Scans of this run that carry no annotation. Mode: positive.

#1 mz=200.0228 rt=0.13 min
```
98.9697 (100)
116.9785 (43)
134.9880 (26)
158.0023 (21)
139.9927 (16)
177.0327 (14)
71.9484 (12)
195.0415 (11)
195.0051 (10)
176.0107 (10)
56.9636 (10)
152.9966 (7)
176.9958 (7)
54.9847 (4)
158.9860 (3)
159.0206 (3)
```

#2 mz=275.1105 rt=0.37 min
```
261.1306 (100)
275.1095 (59)
260.3082 (4)
171.0637 (3)
```

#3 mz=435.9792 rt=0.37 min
```
305.1560 (100)
186.9938 (11)
268.9976 (10)
271.9719 (7)
435.9786 (6)
```

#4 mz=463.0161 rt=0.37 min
```
299.0088 (100)
135.0031 (93)
305.1553 (55)
463.0120 (39)
186.9951 (22)
268.9987 (21)
271.9723 (18)
217.0793 (14)
381.0870 (13)
436.2238 (9)
435.9863 (7)
217.0062 (6)
381.1263 (5)
189.9687 (4)
436.1928 (4)
299.0834 (3)
```

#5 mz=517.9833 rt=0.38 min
```
481.2572 (100)
268.9979 (29)
517.9820 (18)
435.9697 (11)
186.9938 (10)
433.0018 (9)
271.9699 (7)
501.3235 (5)
299.0104 (5)
481.3268 (4)
463.0066 (4)
271.9899 (4)
463.1877 (4)
351.0013 (4)
463.2393 (3)
353.9738 (3)
463.2870 (3)
435.9967 (3)
292.9605 (3)
481.1989 (3)
```

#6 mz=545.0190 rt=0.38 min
```
299.0098 (100)
545.0156 (50)
135.0025 (48)
481.2592 (48)
268.9993 (43)
463.0134 (33)
517.9872 (30)
186.9949 (30)
518.3607 (23)
481.2390 (15)
217.0800 (14)
518.3907 (14)
463.2074 (12)
381.0776 (11)
433.0048 (8)
271.9733 (7)
104.9916 (7)
518.2490 (7)
435.9751 (6)
518.3243 (6)
217.0090 (6)
353.9813 (5)
299.0793 (5)
344.9882 (4)
293.9605 (4)
518.3018 (3)
```

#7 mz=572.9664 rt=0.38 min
```
299.0092 (100)
268.9990 (73)
545.0162 (66)
463.0198 (50)
481.2488 (49)
572.9680 (49)
186.9961 (47)
518.3643 (42)
381.0855 (36)
135.0038 (36)
545.1513 (34)
545.4254 (30)
433.0059 (29)
244.9513 (26)
545.2371 (23)
490.9623 (20)
545.3990 (20)
545.1299 (18)
217.0800 (18)
545.3601 (17)
408.9569 (16)
352.0256 (9)
350.9989 (9)
545.0915 (9)
545.2794 (9)
545.3839 (9)
327.0008 (7)
545.2019 (6)
```

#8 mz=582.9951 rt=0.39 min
```
268.9984 (100)
186.9949 (83)
582.9960 (66)
418.9872 (53)
433.0042 (47)
299.0050 (44)
545.0178 (42)
463.0136 (35)
545.3107 (34)
545.3865 (34)
573.3079 (31)
573.2556 (29)
408.9664 (26)
500.9981 (25)
573.4262 (23)
269.9981 (20)
573.1761 (19)
481.2619 (17)
244.9517 (15)
501.0676 (15)
458.8684 (14)
572.9608 (12)
566.0476 (12)
545.1418 (11)
545.2598 (11)
518.3709 (11)
490.9667 (11)
245.1237 (10)
```

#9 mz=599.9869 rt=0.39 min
```
268.9977 (100)
583.3164 (65)
186.9942 (40)
583.2864 (39)
418.9898 (35)
254.9819 (25)
435.9721 (24)
433.0058 (24)
545.0092 (24)
573.3366 (23)
539.9780 (21)
517.9854 (20)
500.9891 (16)
583.2402 (16)
293.9629 (15)
490.9464 (14)
599.9882 (14)
271.9712 (14)
273.0948 (13)
374.9676 (12)
583.3868 (12)
515.0232 (12)
292.9571 (11)
270.0005 (11)
582.9899 (9)
415.2530 (8)
217.0751 (8)
360.9565 (7)
```

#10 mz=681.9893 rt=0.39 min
```
600.4693 (100)
433.0031 (99)
517.9835 (97)
268.9970 (84)
681.9951 (74)
599.9745 (74)
271.9772 (52)
435.9779 (44)
415.2544 (35)
515.0151 (34)
600.3974 (34)
600.4288 (34)
621.9819 (29)
186.9962 (29)
600.3311 (23)
431.9182 (19)
344.9822 (17)
583.3179 (17)
583.2830 (17)
270.0005 (15)
128.9535 (12)
600.9468 (11)
583.4482 (11)
539.9747 (11)
500.9949 (10)
293.9581 (8)
351.0034 (7)
583.0851 (6)
```

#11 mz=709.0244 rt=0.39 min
```
621.9309 (100)
709.0215 (78)
268.9973 (62)
432.9983 (56)
517.9780 (55)
599.9750 (51)
681.9822 (49)
682.3795 (49)
435.9557 (36)
682.4532 (35)
515.0114 (27)
545.0170 (22)
299.0150 (21)
135.0001 (19)
539.9820 (19)
534.9408 (19)
186.9977 (16)
381.0910 (16)
350.9976 (15)
588.9429 (13)
540.2338 (12)
269.9997 (7)
600.4055 (7)
415.9867 (5)
```

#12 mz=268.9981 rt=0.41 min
```
186.9950 (100)
104.9925 (70)
268.9980 (44)
217.1031 (13)
```

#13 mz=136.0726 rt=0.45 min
```
136.0733 (100)
109.0130 (10)
68.9805 (4)
53.0548 (2)
120.0895 (2)
```

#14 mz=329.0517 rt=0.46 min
```
329.0530 (100)
312.1524 (3)
162.9273 (2)
247.0043 (2)
256.1750 (1)
312.3285 (1)
287.0031 (1)
263.0093 (1)
139.0042 (1)
243.1184 (1)
123.0782 (1)
95.0463 (1)
311.2208 (1)
74.0991 (1)
294.2489 (1)
```

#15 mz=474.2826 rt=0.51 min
```
474.2830 (100)
88.1134 (85)
88.0767 (21)
445.2325 (20)
387.1800 (6)
```

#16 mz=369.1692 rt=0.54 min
```
369.1672 (100)
228.1924 (69)
175.1453 (63)
352.2424 (55)
193.1569 (45)
105.0691 (38)
292.1809 (21)
168.1096 (16)
119.0465 (14)
101.0589 (13)
155.0789 (10)
59.0598 (3)
```

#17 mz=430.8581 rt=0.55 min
```
411.1661 (100)
414.1748 (11)
```

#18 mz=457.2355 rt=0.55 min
```
457.2343 (100)
71.0617 (50)
411.1664 (43)
431.2530 (29)
431.2280 (18)
412.1790 (18)
431.1361 (14)
431.2813 (10)
415.2049 (10)
440.2731 (8)
431.3252 (8)
59.0529 (8)
360.0517 (7)
311.0908 (7)
69.0484 (6)
71.0838 (4)
412.1957 (4)
431.1867 (3)
252.0934 (3)
411.1956 (2)
```

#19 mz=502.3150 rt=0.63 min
```
502.3128 (100)
88.1142 (47)
437.1927 (17)
453.1682 (10)
88.0773 (8)
415.2104 (6)
119.0865 (4)
```

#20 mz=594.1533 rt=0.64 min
```
577.1309 (100)
594.1580 (69)
558.4180 (52)
502.3127 (33)
541.3903 (18)
502.2752 (13)
149.0224 (3)
193.0485 (3)
233.1775 (3)
415.2113 (3)
```

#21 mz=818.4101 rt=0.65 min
```
415.2105 (100)
616.4612 (66)
432.2357 (59)
818.4052 (27)
387.1789 (25)
599.4336 (17)
119.0856 (15)
404.2067 (13)
281.1398 (7)
135.0798 (4)
577.1346 (4)
267.1223 (3)
```

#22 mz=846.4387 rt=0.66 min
```
415.2100 (100)
432.2369 (54)
846.4372 (23)
119.0858 (11)
281.1385 (6)
```

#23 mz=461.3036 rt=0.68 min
```
416.2140 (100)
119.0858 (47)
120.0891 (26)
135.0803 (15)
415.2097 (10)
136.0837 (8)
282.1408 (7)
281.1373 (5)
```

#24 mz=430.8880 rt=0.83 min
```
290.2683 (100)
242.2466 (35)
430.8884 (30)
320.9190 (15)
208.9537 (10)
318.9223 (7)
98.9844 (7)
210.9483 (4)
414.1967 (4)
```

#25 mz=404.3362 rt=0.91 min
```
404.3368 (100)
381.2634 (81)
387.1810 (70)
121.0651 (18)
105.0720 (17)
191.1800 (15)
267.1204 (11)
197.0821 (8)
151.0963 (7)
129.0517 (5)
337.0662 (4)
369.2670 (4)
208.9645 (4)
135.1181 (4)
380.0599 (4)
296.9777 (4)
363.2567 (3)
171.0589 (3)
147.0634 (3)
250.9786 (3)
387.3210 (3)
381.1819 (3)
381.2095 (3)
121.1077 (3)
```

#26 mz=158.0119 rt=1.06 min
```
98.9765 (100)
134.9960 (55)
56.9683 (30)
158.0097 (28)
71.9582 (23)
141.1068 (18)
116.9831 (18)
140.0024 (14)
116.0689 (13)
153.0106 (11)
135.0382 (11)
69.0478 (10)
57.9351 (9)
54.9882 (9)
55.9590 (7)
100.0882 (6)
71.9536 (5)
131.9967 (4)
```

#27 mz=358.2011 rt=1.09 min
```
341.0937 (100)
292.9856 (77)
358.2003 (54)
274.9741 (39)
149.0230 (31)
313.1417 (25)
205.0851 (15)
335.0327 (7)
91.0557 (7)
167.0847 (6)
152.0628 (6)
316.0013 (5)
165.0698 (5)
256.9632 (5)
307.0005 (4)
98.9773 (3)
196.9187 (3)
317.0163 (3)
88.1127 (3)
```

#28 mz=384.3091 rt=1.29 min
```
227.1283 (100)
367.2670 (82)
356.2785 (70)
175.1331 (20)
339.2559 (19)
165.0899 (17)
59.0532 (15)
316.9833 (9)
356.3063 (8)
121.0667 (8)
367.2367 (8)
117.0958 (7)
233.1716 (6)
255.1207 (5)
341.9930 (4)
121.1030 (4)
193.1448 (4)
88.0755 (4)
306.9418 (4)
298.9308 (4)
367.3716 (3)
356.1698 (3)
356.2523 (3)
349.2728 (3)
349.3229 (3)
193.0860 (3)
342.9711 (3)
340.8442 (3)
```

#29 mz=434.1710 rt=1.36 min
```
434.1686 (100)
389.1109 (20)
297.0856 (15)
223.0633 (10)
167.0554 (8)
225.0471 (6)
371.0959 (5)
299.0652 (5)
351.2136 (4)
281.0436 (3)
351.1770 (2)
251.2029 (2)
149.0430 (2)
399.3282 (2)
327.9617 (2)
302.9544 (2)
220.0982 (1)
373.9659 (1)
339.0794 (1)
140.0859 (1)
411.0108 (1)
393.1934 (1)
389.3436 (1)
388.8091 (1)
371.1314 (1)
355.0661 (1)
345.8872 (1)
333.1862 (1)
```

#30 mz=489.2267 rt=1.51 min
```
458.3471 (100)
441.3214 (94)
315.1808 (52)
489.2329 (21)
105.0688 (10)
291.2306 (8)
165.0916 (7)
119.0499 (7)
247.2064 (4)
```

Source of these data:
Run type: standard
Material: lipid standards
Dataset: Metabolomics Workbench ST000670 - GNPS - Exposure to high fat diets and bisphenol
